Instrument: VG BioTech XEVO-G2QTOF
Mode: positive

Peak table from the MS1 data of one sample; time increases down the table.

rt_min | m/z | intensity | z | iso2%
0.96 | 101.060 | 4.5e2 | - | -
0.96 | 183.086 | 4.3e2 | - | -
0.96 | 152.057 | 3.9e2 | - | -
0.96 | 146.045 | 3.5e2 | - | -
0.96 | 236.145 | 3.3e2 | - | -
0.96 | 289.087 | 3.2e2 | - | -
0.96 | 344.135 | 3.2e2 | - | -
0.96 | 133.050 | 3.0e2 | - | -
0.96 | 199.058 | 2.9e2 | - | -
0.96 | 523.172 | 2.8e2 | - | -
0.96 | 346.121 | 2.7e2 | - | -
0.96 | 147.066 | 2.6e2 | - | -
0.96 | 158.116 | 2.5e2 | - | -
0.96 | 178.106 | 2.4e2 | - | -
0.96 | 188.093 | 2.1e2 | - | -
0.96 | 139.040 | 2.0e2 | - | -
0.96 | 170.079 | 1.9e2 | - | -
0.96 | 129.051 | 1.8e2 | - | -
0.96 | 241.034 | 1.6e2 | - | -
0.96 | 378.135 | 1.6e2 | - | -
0.96 | 526.162 | 1.5e2 | - | -
0.98 | 241.074 | 7.4e2 | - | -
0.98 | 174.075 | 6.6e2 | - | -
0.98 | 163.060 | 6.4e2 | - | -
0.98 | 367.104 | 5.8e2 | - | -
0.98 | 154.086 | 4.9e2 | - | -
0.98 | 353.091 | 4.0e2 | - | -
0.98 | 323.079 | 3.9e2 | - | -
0.98 | 302.068 | 3.7e2 | - | -
0.98 | 275.991 | 3.6e2 | - | -
0.98 | 130.087 | 2.8e2 | - | -
0.98 | 220.118 | 2.7e2 | - | -
0.98 | 365.087 | 2.4e2 | - | -
0.98 | 423.092 | 1.8e2 | - | -
0.98 | 631.147 | 1.7e2 | - | -
0.98 | 465.061 | 1.6e2 | - | -
0.98 | 113.059 | 1.4e2 | - | -
0.98 | 308.137 | 1.3e2 | - | -
0.98 | 353.162 | 1.3e2 | - | -
0.98 | 146.085 | 1.3e2 | - | -
0.99 | 517.006 | 3.7e2 | - | -
0.99 | 277.031 | 3.7e2 | - | -
0.99 | 664.122 | 3.6e2 | - | -
0.99 | 275.996 | 3.3e2 | - | -
0.99 | 361.053 | 2.6e2 | - | -
0.99 | 160.102 | 2.3e2 | - | -
0.99 | 223.066 | 2.3e2 | - | -
0.99 | 166.088 | 1.9e2 | - | -
0.99 | 197.051 | 1.8e2 | - | -
0.99 | 141.020 | 1.5e2 | - | -
1.01 | 307.089 | 6.4e2 | - | -
1.01 | 115.040 | 4.5e2 | - | -
1.01 | 273.083 | 3.6e2 | - | -
1.01 | 561.038 | 2.4e2 | - | -
1.01 | 72.080 | 2.2e2 | - | -
1.03 | 405.012 | 3.0e2 | - | -
1.03 | 353.065 | 1.8e2 | - | -
1.03 | 287.076 | 1.6e2 | - | -
1.03 | 228.125 | 1.2e2 | - | -
1.06 | 161.042 | 1.4e2 | - | -
1.06 | 174.107 | 1.4e2 | - | -
1.06 | 344.086 | 1.3e2 | - | -
1.06 | 98.984 | 4.8e2 | - | -
1.06 | 143.035 | 3.8e2 | - | -
1.06 | 113.964 | 1.6e2 | - | -
1.06 | 495.009 | 1.5e2 | - | -
1.06 | 174.885 | 1.4e2 | - | -
1.07 | 189.040 | 7.0e2 | - | -
1.07 | 175.023 | 2.8e2 | - | -
1.07 | 216.971 | 1.6e2 | - | -
1.08 | 172.979 | 1.8e2 | - | -
1.08 | 352.072 | 1.4e2 | - | -
1.08 | 188.056 | 1.4e2 | - | -
1.08 | 136.062 | 1.2e2 | - | -
1.09 | 261.043 | 3.2e2 | - | -
1.09 | 192.049 | 2.5e2 | - | -
1.09 | 366.024 | 2.0e2 | - | -
1.10 | 157.012 | 5.1e2 | 1 | -
1.10 | 171.030 | 2.7e2 | - | -
1.10 | 202.072 | 1.7e2 | - | -
1.10 | 143.042 | 1.5e2 | - | -
1.11 | 351.074 | 5.5e2 | - | -
1.11 | 118.088 | 2.8e2 | - | -
1.11 | 146.044 | 1.6e2 | - | -
1.11 | 381.194 | 1.5e2 | - | -
1.11 | 161.065 | 1.2e2 | - | -
1.12 | 202.952 | 2.2e2 | - | -
1.12 | 463.055 | 1.5e2 | - | -
1.12 | 233.980 | 1.3e2 | - | -
1.12 | 232.154 | 1.2e2 | - | -
1.12 | 193.922 | 1.2e2 | - | -
1.12 | 344.095 | 2.4e2 | - | -
1.12 | 381.218 | 1.4e2 | - | -
1.13 | 337.086 | 3.2e2 | - | -
1.13 | 145.049 | 2.6e2 | - | -
1.13 | 302.067 | 1.8e2 | - | -
1.13 | 172.974 | 1.6e2 | - | -
1.13 | 241.071 | 1.6e2 | - | -
1.13 | 129.053 | 1.4e2 | - | -
1.13 | 174.044 | 3.7e2 | - | -
